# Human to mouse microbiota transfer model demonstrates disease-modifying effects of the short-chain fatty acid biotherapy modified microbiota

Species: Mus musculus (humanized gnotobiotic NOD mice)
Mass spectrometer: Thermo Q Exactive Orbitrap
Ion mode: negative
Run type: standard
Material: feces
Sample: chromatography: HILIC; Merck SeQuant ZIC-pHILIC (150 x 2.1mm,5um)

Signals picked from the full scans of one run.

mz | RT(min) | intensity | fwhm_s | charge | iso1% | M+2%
261.1498 | 27.16 | 3.9e4 | 10 | - | - | -
179.0347 | 27.16 | 3.7e4 | 7 | - | - | -
244.9607 | 27.16 | 3.3e4 | 9 | - | - | -
277.1805 | 27.17 | 2.0e5 | 10 | 1 | 19 | -
152.0464 | 27.17 | 2.0e5 | 19 | - | - | -
94.9738 | 27.17 | 1.7e5 | 13 | - | - | -
103.0148 | 27.17 | 1.6e5 | 47 | - | - | -
412.8736 | 27.17 | 1.5e5 | 5 | - | - | -
187.8609 | 27.17 | 1.3e5 | 5 | - | - | -
292.8915 | 27.17 | 1.3e5 | 8 | - | - | -
209.9340 | 27.17 | 1.3e5 | 8 | - | - | -
123.9886 | 27.17 | 1.1e5 | 17 | - | - | -
259.9157 | 27.17 | 1.1e5 | 4 | - | - | -
277.1443 | 27.17 | 1.1e5 | 13 | - | - | -
189.8580 | 27.17 | 9.5e4 | 5 | - | - | -
115.0148 | 27.17 | 9.0e4 | 14 | - | - | -
271.0608 | 27.17 | 8.5e4 | 7 | - | - | -
377.1370 | 27.17 | 8.4e4 | 8 | - | - | -
199.0472 | 27.17 | 7.7e4 | 12 | - | - | -
255.8815 | 27.17 | 6.4e4 | 5 | - | - | -
253.8836 | 27.17 | 5.7e4 | 5 | - | - | -
214.8798 | 27.17 | 5.4e4 | 6 | - | - | -
342.1342 | 27.17 | 5.2e4 | 8 | - | - | -
364.8888 | 27.17 | 4.8e4 | 8 | - | - | -
123.0312 | 27.17 | 4.5e4 | 15 | - | - | -
168.9805 | 27.17 | 4.3e4 | 15 | - | - | -
140.0352 | 27.17 | 4.1e4 | 14 | - | - | -
112.0515 | 27.17 | 3.8e4 | 8 | - | - | -
149.0606 | 27.17 | 3.8e4 | 8 | - | - | -
104.0353 | 27.17 | 3.6e4 | 8 | - | - | -
113.0243 | 27.17 | 3.3e4 | 26 | - | - | -
102.0559 | 27.19 | 2.3e5 | 14 | - | - | -
140.0464 | 27.19 | 2.2e5 | 18 | - | - | -
194.9396 | 27.19 | 2.2e5 | 7 | - | - | -
113.0719 | 27.19 | 1.9e5 | 10 | - | - | -
138.0308 | 27.19 | 1.8e5 | 15 | - | - | -
140.9860 | 27.19 | 1.8e5 | 10 | - | - | -
332.8594 | 27.19 | 1.8e5 | 7 | - | - | -
115.0512 | 27.19 | 1.5e5 | 17 | - | - | -
166.0612 | 27.19 | 1.5e5 | 8 | - | - | -
101.0355 | 27.19 | 1.5e5 | 15 | - | - | -
164.0465 | 27.19 | 1.4e5 | 19 | - | - | -
126.0308 | 27.19 | 1.4e5 | 14 | - | - | -
170.9967 | 27.19 | 1.3e5 | 10 | - | - | -
151.0512 | 27.19 | 1.3e5 | 10 | - | - | -
135.0312 | 27.19 | 1.2e5 | 9 | - | - | -
110.0247 | 27.19 | 1.2e5 | 16 | - | - | -
127.9480 | 27.19 | 1.2e5 | 6 | - | - | -
127.9782 | 27.19 | 1.2e5 | 6 | - | - | -
98.0358 | 27.19 | 1.1e5 | 16 | - | - | -
115.0399 | 27.19 | 1.1e5 | 44 | - | - | -
93.0093 | 27.19 | 1.0e5 | 10 | - | - | -
185.1546 | 27.19 | 9.8e4 | 8 | - | - | -
98.0610 | 27.19 | 9.6e4 | 9 | - | - | -
124.0151 | 27.19 | 8.6e4 | 3 | - | - | -
414.8728 | 27.19 | 8.4e4 | 7 | - | - | -
182.0570 | 27.19 | 8.2e4 | 11 | - | - | -
116.0352 | 27.19 | 7.9e4 | 19 | - | - | -
169.0617 | 27.19 | 7.3e4 | 9 | - | - | -
178.9629 | 27.19 | 7.0e4 | 10 | - | - | -
246.0570 | 27.19 | 6.7e4 | 7 | - | - | -
310.9014 | 27.19 | 6.4e4 | 7 | - | - | -
330.9205 | 27.19 | 6.3e4 | 7 | - | - | -
152.9391 | 27.19 | 6.2e4 | 6 | - | - | -
234.9320 | 27.19 | 6.2e4 | 11 | - | - | -
316.8837 | 27.19 | 6.0e4 | 7 | - | - | -
155.9469 | 27.19 | 5.9e4 | 10 | - | - | -
94.0046 | 27.19 | 5.9e4 | 13 | - | - | -
167.9831 | 27.19 | 5.9e4 | 8 | - | - | -
392.8622 | 27.19 | 5.9e4 | 7 | - | - | -
117.0920 | 27.19 | 5.1e4 | 14 | - | - | -
133.0406 | 27.19 | 5.1e4 | 12 | - | - | -
136.0152 | 27.19 | 5.0e4 | 21 | - | - | -
109.0042 | 27.19 | 5.0e4 | 10 | - | - | -
165.0668 | 27.19 | 5.0e4 | 21 | - | - | -
149.0355 | 27.19 | 4.9e4 | 11 | - | - | -
156.9549 | 27.19 | 4.5e4 | 10 | - | - | -
129.0668 | 27.19 | 4.4e4 | 14 | - | - | -
177.0418 | 27.19 | 4.4e4 | 17 | - | - | -
308.0600 | 27.19 | 4.4e4 | 8 | - | - | -
134.0471 | 27.19 | 4.3e4 | 19 | - | - | -
132.0202 | 27.19 | 4.1e4 | 8 | - | - | -
195.0522 | 27.19 | 3.3e4 | 13 | - | - | -
127.0512 | 27.20 | 1.8e5 | 19 | - | - | -
330.8610 | 27.20 | 1.8e5 | 6 | - | - | -
173.9572 | 27.20 | 1.8e5 | 10 | 1 | 16 | -
406.9014 | 27.20 | 1.7e5 | 7 | - | - | -
155.9969 | 27.20 | 1.2e5 | 9 | - | - | -
139.0512 | 27.20 | 1.2e5 | 18 | - | - | -
275.9350 | 27.20 | 1.1e5 | 8 | - | - | -
174.9545 | 27.20 | 1.0e5 | 12 | - | - | -
154.0621 | 27.20 | 1.0e5 | 17 | - | - | -
137.0468 | 27.20 | 9.5e4 | 17 | - | - | -
214.9265 | 27.20 | 9.3e4 | 14 | - | - | -
127.0876 | 27.20 | 9.3e4 | 13 | - | - | -
141.0668 | 27.20 | 8.5e4 | 16 | - | - | -
137.0719 | 27.20 | 7.8e4 | 8 | - | - | -
178.0622 | 27.20 | 7.2e4 | 14 | - | - | -
338.8939 | 27.20 | 6.9e4 | 7 | - | - | -
396.8641 | 27.20 | 6.4e4 | 6 | - | - | -
